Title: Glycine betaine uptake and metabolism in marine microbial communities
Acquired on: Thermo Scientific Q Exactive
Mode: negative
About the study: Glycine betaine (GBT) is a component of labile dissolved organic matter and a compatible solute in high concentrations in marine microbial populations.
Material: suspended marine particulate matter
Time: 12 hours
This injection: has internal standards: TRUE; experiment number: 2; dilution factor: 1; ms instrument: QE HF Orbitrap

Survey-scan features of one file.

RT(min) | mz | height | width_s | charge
0.37 | 65.0133 | 2.4e6 | 6 | -
0.39 | 92.0243 | 1.4e6 | 6 | -
0.40 | 106.0399 | 2.0e7 | 6 | -
0.40 | 83.0239 | 3.5e6 | 6 | -
0.40 | 109.0396 | 2.8e6 | 6 | -
0.40 | 91.0290 | 2.2e6 | 9 | -
0.40 | 82.0399 | 1.9e6 | 6 | -
0.40 | 136.0506 | 9.7e5 | 6 | -
0.44 | 60.9957 | 7.1e6 | 77 | -
0.44 | 60.9667 | 9.1e5 | 19 | -
0.50 | 83.0239 | 1.7e6 | 12 | -
0.53 | 61.0004 | 1.4e6 | 42 | -
0.53 | 61.0167 | 9.8e5 | 20 | -
0.55 | 86.0236 | 9.9e5 | 78 | -
0.66 | 60.9831 | 1.4e6 | 10 | -
0.78 | 62.9961 | 7.5e6 | 140 | -
0.81 | 60.9879 | 7.4e6 | 118 | -
0.82 | 60.9830 | 1.4e6 | 16 | -
0.89 | 82.0399 | 1.1e6 | 5 | -
0.98 | 106.0399 | 2.1e7 | 5 | 1
0.98 | 107.0352 | 4.4e6 | 5 | -
0.98 | 132.0557 | 2.8e6 | 5 | 1
0.98 | 109.0396 | 2.5e6 | 16 | -
0.98 | 145.0511 | 1.6e6 | 8 | -
0.98 | 120.0557 | 1.4e6 | 10 | -
0.98 | 130.0401 | 1.3e6 | 8 | -
0.98 | 92.0242 | 1.3e6 | 5 | -
0.98 | 121.0509 | 1.2e6 | 13 | -
0.98 | 133.0510 | 1.1e6 | 5 | -
0.98 | 118.0400 | 1.1e6 | 5 | -
0.98 | 131.0353 | 1.0e6 | 5 | -
0.98 | 157.0512 | 1.0e6 | 7 | -
0.98 | 136.0506 | 9.8e5 | 5 | -
0.98 | 171.0669 | 9.8e5 | 16 | -
0.98 | 148.0507 | 9.1e5 | 10 | -
0.98 | 163.0618 | 8.7e5 | 13 | -
0.98 | 134.0350 | 8.4e5 | 9 | -
1.00 | 60.9832 | 1.3e6 | 18 | -
1.19 | 60.9831 | 1.4e6 | 17 | -
1.22 | 107.0355 | 2.2e6 | 8 | -
1.27 | 60.0079 | 2.0e6 | 14 | -
1.30 | 106.0399 | 1.2e7 | 11 | -
1.30 | 107.0352 | 2.2e6 | 7 | -
1.30 | 132.0557 | 1.7e6 | 11 | -
1.30 | 91.0290 | 1.4e6 | 19 | -
1.30 | 120.0557 | 9.7e5 | 11 | -
1.30 | 145.0510 | 8.9e5 | 10 | -
1.30 | 121.0509 | 8.6e5 | 4 | -
1.33 | 60.9825 | 1.3e6 | 7 | -
1.38 | 61.9871 | 2.4e6 | 17 | -
1.38 | 82.0399 | 1.1e6 | 8 | -
1.39 | 83.0239 | 1.9e6 | 11 | -
1.39 | 65.0133 | 1.0e6 | 10 | -
1.49 | 60.9830 | 1.3e6 | 20 | -
1.56 | 60.0079 | 2.2e6 | 32 | -
1.69 | 60.9668 | 1.1e6 | 4 | -
1.70 | 132.0557 | 1.1e6 | 5 | -
1.74 | 60.9830 | 1.4e6 | 11 | -
1.74 | 65.0133 | 1.0e6 | 4 | -
1.74 | 249.9767 | 8.5e5 | 108 | -
1.86 | 193.0899 | 9.8e6 | 7 | 1
1.86 | 83.0239 | 3.0e6 | 7 | -
1.86 | 162.9816 | 2.5e6 | 7 | -
1.86 | 82.0399 | 1.2e6 | 7 | -
1.86 | 118.9915 | 1.0e6 | 7 | -
1.88 | 106.0399 | 1.0e7 | 8 | 1
1.88 | 107.0352 | 2.2e6 | 9 | -
1.88 | 109.0396 | 1.8e6 | 7 | -
1.88 | 132.0557 | 1.3e6 | 8 | -
1.88 | 91.0290 | 1.3e6 | 7 | -
1.88 | 92.0242 | 9.0e5 | 7 | -
1.88 | 145.0510 | 8.8e5 | 8 | -
1.89 | 245.9359 | 1.7e6 | 9 | -
1.89 | 165.9783 | 1.0e6 | 8 | 1
1.91 | 116.9274 | 3.0e6 | 6 | -
1.91 | 199.1699 | 1.2e6 | 8 | 1
1.94 | 61.0004 | 1.4e6 | 13 | -
1.99 | 60.9918 | 6.6e8 | 114 | -
2.00 | 171.1384 | 3.0e6 | 7 | 1
2.02 | 173.1176 | 2.2e6 | 7 | 1
2.02 | 65.0133 | 1.5e6 | 4 | -
2.03 | 106.0399 | 1.3e7 | 6 | 1
2.03 | 107.0352 | 3.0e6 | 6 | -
2.03 | 132.0557 | 2.1e6 | 6 | -
2.03 | 60.9831 | 1.4e6 | 5 | -
2.03 | 91.0290 | 1.4e6 | 6 | -
2.03 | 120.0557 | 1.3e6 | 6 | -
2.03 | 145.0510 | 1.0e6 | 6 | -
2.03 | 121.0509 | 9.8e5 | 6 | -
2.03 | 131.0353 | 9.0e5 | 4 | -
2.03 | 118.0400 | 8.5e5 | 5 | -
2.06 | 157.1226 | 9.5e6 | 7 | 1
2.08 | 235.9844 | 8.9e5 | 7 | -
2.10 | 231.9743 | 2.7e6 | 10 | 1
2.13 | 60.9831 | 1.3e6 | 20 | -
2.13 | 159.1018 | 1.2e6 | 7 | 1
2.16 | 213.9635 | 3.0e6 | 8 | 1
2.17 | 207.0118 | 2.1e7 | 7 | 1
2.17 | 143.1068 | 8.3e6 | 6 | 1
2.17 | 188.0960 | 1.0e6 | 7 | -
2.19 | 61.0004 | 1.3e6 | 25 | -
2.20 | 60.9832 | 1.4e6 | 10 | -
2.22 | 106.0399 | 1.6e7 | 4 | -
2.22 | 60.9958 | 7.6e6 | 67 | -
2.22 | 83.0239 | 4.9e6 | 4 | -
2.22 | 107.0352 | 4.0e6 | 4 | 1
2.22 | 109.0396 | 3.0e6 | 4 | -
2.22 | 82.0399 | 2.4e6 | 4 | -
2.22 | 91.0290 | 1.9e6 | 4 | -
2.22 | 145.0510 | 1.8e6 | 5 | -
2.22 | 132.0557 | 1.8e6 | 5 | -
2.22 | 65.0133 | 1.7e6 | 4 | -
2.22 | 92.0242 | 1.5e6 | 4 | -
2.22 | 68.0130 | 1.1e6 | 6 | -
2.22 | 121.0509 | 9.1e5 | 6 | -
2.22 | 82.0286 | 8.9e5 | 4 | -
2.22 | 136.0506 | 8.9e5 | 5 | -
2.22 | 131.0353 | 8.6e5 | 6 | -
2.27 | 170.0274 | 3.7e6 | 8 | 1
2.28 | 112.9361 | 9.0e5 | 10 | -
2.30 | 165.9631 | 6.3e6 | 11 | 1
2.30 | 145.0861 | 1.1e6 | 6 | -
2.31 | 129.0911 | 3.7e6 | 6 | 1
2.31 | 201.0223 | 1.0e6 | 6 | -
2.32 | 246.1136 | 6.6e7 | 7 | 1
2.32 | 202.1233 | 7.9e6 | 7 | 1
2.34 | 175.0969 | 9.2e5 | 7 | 1
2.35 | 165.9783 | 1.1e7 | 12 | 1
2.35 | 60.9879 | 7.7e6 | 45 | -
2.37 | 107.0352 | 1.7e6 | 4 | -
2.37 | 61.0001 | 1.3e6 | 32 | -
2.38 | 60.9666 | 9.0e5 | 7 | -
2.41 | 245.1394 | 1.0e6 | 5 | -
2.46 | 60.9834 | 1.3e6 | 12 | -
2.47 | 134.0060 | 8.7e6 | 7 | 1
2.50 | 199.0971 | 1.0e6 | 7 | -
2.54 | 115.0754 | 2.0e7 | 7 | 1
2.54 | 178.0537 | 1.3e7 | 6 | 1
2.54 | 150.0010 | 5.5e6 | 11 | 1
2.55 | 60.9668 | 9.2e5 | 10 | -
2.56 | 106.0400 | 7.9e6 | 11 | -
2.56 | 170.0816 | 3.1e6 | 7 | 1
2.56 | 61.9871 | 2.5e6 | 16 | -
2.56 | 60.0079 | 2.2e6 | 53 | -
2.56 | 131.0704 | 1.5e6 | 6 | 1
2.56 | 132.0557 | 1.2e6 | 6 | -
2.63 | 119.9937 | 8.7e5 | 6 | -
2.66 | 61.0005 | 1.4e6 | 34 | -
2.67 | 91.0209 | 2.5e7 | 5 | -
2.67 | 514.3254 | 2.1e6 | 6 | 1
2.67 | 74.9895 | 1.8e6 | 5 | -
2.67 | 92.0205 | 1.5e6 | 5 | -
2.67 | 93.0002 | 1.0e6 | 5 | -
2.67 | 93.0178 | 8.6e5 | 5 | -
2.69 | 451.3294 | 1.1e7 | 5 | 1
2.69 | 513.3297 | 5.4e6 | 5 | -
2.69 | 104.0164 | 4.7e6 | 4 | -
2.69 | 577.3281 | 1.5e6 | 5 | -
2.69 | 173.1176 | 1.4e6 | 4 | -
2.69 | 237.1244 | 9.5e5 | 5 | -
2.69 | 487.3064 | 9.4e5 | 5 | 1
2.70 | 225.1606 | 8.1e7 | 5 | 1
2.70 | 101.0597 | 6.1e6 | 4 | 1
2.70 | 121.0284 | 4.5e6 | 4 | 1
2.70 | 209.0452 | 4.0e6 | 4 | 1
2.70 | 124.9904 | 2.3e6 | 6 | -
2.70 | 60.9831 | 1.3e6 | 17 | -
2.70 | 178.0265 | 1.1e6 | 3 | -
2.70 | 159.1018 | 1.1e6 | 4 | -
2.70 | 96.9589 | 9.9e5 | 5 | -
2.70 | 261.1378 | 9.5e5 | 4 | -
2.70 | 357.0619 | 9.4e5 | 4 | -
2.72 | 106.0399 | 1.0e7 | 4 | -
2.72 | 107.0352 | 2.5e6 | 4 | -
2.72 | 132.0557 | 1.7e6 | 4 | -
2.72 | 91.0289 | 1.4e6 | 4 | -
2.72 | 109.0396 | 1.3e6 | 4 | -
2.72 | 120.0556 | 1.1e6 | 4 | -
2.72 | 145.0509 | 8.5e5 | 4 | -
2.73 | 213.0118 | 1.3e6 | 9 | 2
2.78 | 116.9275 | 2.8e6 | 9 | -
2.81 | 60.9831 | 1.4e6 | 15 | -
2.81 | 107.0352 | 1.2e6 | 11 | -
2.82 | 61.1144 | 9.1e5 | 22 | -
2.93 | 60.9668 | 1.1e6 | 4 | -
2.97 | 60.0079 | 3.2e6 | 52 | -
3.09 | 60.9834 | 1.3e6 | 16 | -
3.14 | 106.0400 | 7.0e6 | 6 | 1
3.14 | 83.0239 | 2.0e6 | 6 | -
3.14 | 94.9794 | 1.8e6 | 194 | -
3.14 | 107.0352 | 1.7e6 | 6 | -
3.14 | 91.0290 | 9.1e5 | 4 | -
3.15 | 337.9064 | 9.5e5 | 257 | -
3.22 | 61.0005 | 1.5e6 | 30 | -
3.22 | 60.9667 | 9.9e5 | 6 | -
3.23 | 60.9828 | 1.5e6 | 8 | -
3.25 | 61.0023 | 9.8e5 | 4 | -
3.25 | 61.0169 | 8.9e5 | 6 | -
3.29 | 61.0006 | 1.4e6 | 11 | -
3.40 | 61.9952 | 1.1e7 | 525 | -
